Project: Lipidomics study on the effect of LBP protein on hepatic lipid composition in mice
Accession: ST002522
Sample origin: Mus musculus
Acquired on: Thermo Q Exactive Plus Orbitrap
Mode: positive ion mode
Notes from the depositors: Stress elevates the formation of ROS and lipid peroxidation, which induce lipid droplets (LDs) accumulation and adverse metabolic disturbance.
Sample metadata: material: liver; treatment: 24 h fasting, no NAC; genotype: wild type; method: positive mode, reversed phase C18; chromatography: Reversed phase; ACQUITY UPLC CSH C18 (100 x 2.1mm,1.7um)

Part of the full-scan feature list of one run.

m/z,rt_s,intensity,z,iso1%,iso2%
826.628,701,2.0e6,1,74,-
615.534,701,1.9e6,1,55,-
353.304,701,1.9e6,-,-,-
633.547,701,1.7e6,-,-,-
1215.779,701,1.3e6,-,-,-
854.662,701,1.3e6,1,70,-
704.555,701,1.2e6,-,-,-
678.603,702,2.2e6,1,46,20
776.640,702,2.1e6,1,29,28
744.623,702,1.7e6,1,50,-
738.601,702,1.3e6,-,-,-
269.226,703,5.0e6,1,28,-
523.450,703,2.5e6,1,38,-
541.461,703,2.3e6,1,44,-
796.665,703,2.1e6,1,52,-
664.622,703,1.6e6,1,55,-
586.519,703,1.4e6,-,-,-
828.690,704,4.0e6,1,56,20
798.599,704,3.4e6,1,59,-
764.573,704,1.5e6,-,-,-
648.520,706,1.4e7,1,41,9
730.573,706,7.8e6,1,47,-
625.444,706,6.8e6,1,38,8
824.614,706,4.7e6,1,62,-
614.587,706,4.7e6,1,42,-
654.579,706,3.3e6,1,35,-
829.649,706,2.3e6,-,-,-
690.565,706,2.1e6,1,39,-
704.584,706,2.0e6,1,52,-
1227.897,706,1.7e6,1,75,-
1222.941,706,1.6e6,1,87,-
856.678,706,1.5e6,1,62,-
641.417,706,1.2e6,-,-,-
819.693,706,9.9e5,1,41,-
632.597,707,1.2e7,1,47,11
770.648,707,5.3e6,1,47,13
802.571,707,2.5e6,1,50,-
827.669,707,1.6e6,-,-,-
752.638,707,1.0e6,-,-,-
793.638,707,9.9e5,-,-,-
606.582,708,4.8e6,1,41,-
802.679,708,3.5e6,1,50,-
719.558,708,3.4e6,1,54,-
775.670,708,2.5e6,1,44,-
588.571,708,2.3e6,-,-,-
742.635,708,2.2e6,1,52,-
1098.772,708,2.0e6,-,-,-
800.651,709,1.7e7,1,52,-
591.496,709,4.5e6,-,-,-
646.577,709,2.7e6,1,59,-
954.718,709,1.8e6,-,-,-
603.535,709,1.3e6,-,-,-
839.630,709,1.2e6,-,-,-
851.637,710,5.0e6,1,52,29
551.503,710,2.0e6,1,43,-
629.548,710,1.7e6,-,-,-
1405.176,710,1.5e6,-,-,-
706.575,710,1.5e6,-,-,-
203.668,711,1.6e7,-,-,-
1604.311,711,1.3e6,-,-,-
203.424,712,1.7e7,-,-,-
203.674,712,8.5e6,-,-,-
203.925,712,2.0e6,-,-,-
586.540,714,5.4e6,1,33,-
946.717,715,1.8e7,1,51,21
892.676,715,5.5e6,1,43,-
788.073,715,2.6e6,-,-,-
732.585,715,1.4e6,-,-,-
819.693,716,6.3e6,1,46,-
361.272,716,4.6e6,-,-,-
287.236,716,2.2e6,-,-,-
683.500,716,1.9e6,-,-,-
627.534,717,3.6e6,-,-,-
301.224,717,3.4e6,-,-,-
844.666,717,1.1e6,-,-,-
313.273,718,1.5e7,1,22,-
782.605,718,1.1e7,1,61,14
667.526,718,1.1e7,1,49,-
714.602,718,9.4e6,1,52,-
716.581,718,6.0e6,1,71,-
595.529,718,5.6e6,1,39,-
1212.033,718,3.2e6,-,-,-
301.231,718,2.7e6,-,-,-
633.484,719,4.3e6,-,-,-
875.787,719,2.7e6,-,-,-
839.700,719,2.3e6,1,57,-
808.621,719,1.7e6,-,-,-
826.625,719,1.7e6,-,-,-
866.661,720,1.2e7,1,52,-
756.588,720,4.5e6,1,45,-
660.554,720,1.3e6,-,-,-
1238.047,721,4.2e6,1,113,38
594.581,722,2.3e6,-,-,-
1260.110,722,1.5e6,-,-,-
659.501,723,1.5e7,1,43,18
1264.063,723,1.4e7,1,79,38
552.570,723,1.6e6,-,-,-
800.656,723,1.1e6,-,-,-
873.770,725,1.3e6,-,-,-
826.667,725,1.2e6,1,52,-
771.636,726,5.9e6,1,54,17
1207.793,726,1.5e6,-,-,-
809.584,726,9.9e5,-,-,-
868.676,727,8.0e6,1,57,19
761.587,727,2.7e6,-,-,-
1208.803,727,1.9e6,-,-,-
784.619,727,1.4e6,-,-,-
929.761,727,1.4e6,-,-,-
832.582,727,1.3e6,1,42,-
812.542,727,1.1e6,-,-,-
852.680,727,9.8e5,-,-,-
700.587,728,5.0e6,1,50,-
783.572,728,4.1e6,-,-,-
740.581,728,2.2e6,-,-,-
1204.775,728,2.1e6,1,71,-
652.623,728,2.0e6,-,-,-
734.568,728,1.7e6,1,29,-
874.666,728,1.7e6,1,67,-
780.550,728,1.4e6,-,-,-
944.753,728,1.3e6,-,-,-
641.511,728,1.2e6,1,47,-
793.556,728,1.2e6,-,-,-
664.458,728,1.1e6,-,-,-
770.560,728,1.1e6,-,-,-
838.668,728,1.1e6,-,-,-
365.304,729,3.1e6,1,22,-
712.609,729,2.0e6,1,41,-
1187.749,729,1.1e6,1,89,-
642.579,730,1.8e7,1,42,9
629.550,730,1.5e7,1,46,11
269.226,730,1.5e7,1,23,-
647.560,730,1.2e7,1,39,12
758.605,730,1.1e7,1,45,-
367.320,730,1.1e7,1,28,-
685.516,730,7.4e6,1,50,17
1290.073,730,5.4e6,1,113,47
692.618,730,4.2e6,1,51,14
638.633,730,3.8e6,1,47,-
745.620,730,3.2e6,-,-,-
692.581,730,2.7e6,1,36,-
274.273,730,1.8e6,-,-,-
1316.093,730,1.5e6,1,62,-
684.555,730,1.4e6,-,-,-
1191.778,730,1.3e6,1,68,-
744.553,730,1.3e6,1,62,-
584.575,730,1.2e6,-,-,-
842.661,731,1.3e7,1,43,14
748.583,731,4.9e6,1,56,-
263.236,731,2.0e6,-,-,-
796.582,731,1.2e6,1,63,-
566.549,733,5.2e6,1,51,-
1263.112,733,4.1e6,1,63,-
264.268,733,1.4e6,-,-,-
466.497,733,1.0e6,-,-,-
506.471,734,5.6e6,1,40,-
695.702,734,5.2e6,1,34,-
1237.096,734,5.2e6,1,102,-
632.538,734,2.0e6,1,36,-
558.560,734,1.8e6,-,-,-
1236.152,734,1.4e6,-,-,-
666.566,734,1.3e6,-,-,-
638.608,734,1.2e6,-,-,-
520.508,734,1.2e6,-,-,-
800.615,735,4.5e6,1,55,-
285.220,735,3.8e6,1,26,-
681.686,735,3.1e6,1,55,-
1026.751,735,1.4e6,1,91,-
1043.778,735,1.1e6,1,90,-
652.633,735,9.8e5,-,-,-
832.662,736,1.7e7,1,49,16
792.669,736,1.3e7,1,63,14
850.631,736,2.3e6,1,51,-
902.697,736,2.3e6,1,66,-
782.605,736,2.2e6,-,-,-
1050.772,736,1.6e6,1,61,-
900.726,736,1.4e6,-,-,-
667.670,736,1.2e6,-,-,-
723.553,736,1.2e6,-,-,-
835.600,736,1.1e6,1,50,-
848.638,736,1.0e6,-,-,-
718.597,737,1.5e7,1,49,15
746.630,737,2.9e6,1,49,-
714.602,737,2.9e6,1,47,-
1289.124,737,2.8e6,1,73,-
837.679,737,2.7e6,1,50,-
788.610,737,1.9e6,1,43,-
948.732,737,1.5e6,1,60,63
1240.185,737,1.3e6,-,-,-
687.575,737,1.2e6,-,-,-
719.701,738,2.7e6,1,55,-
704.665,738,1.8e6,1,58,-
808.619,738,1.6e6,-,-,-
747.732,739,1.7e7,1,52,13
766.654,739,1.5e7,1,53,16
733.717,739,9.6e6,1,53,15
1314.199,739,8.5e6,1,88,34
1292.217,739,7.8e6,1,101,47
691.673,739,7.6e6,1,48,-
824.614,739,7.2e6,1,68,21
690.650,739,6.2e6,-,-,-
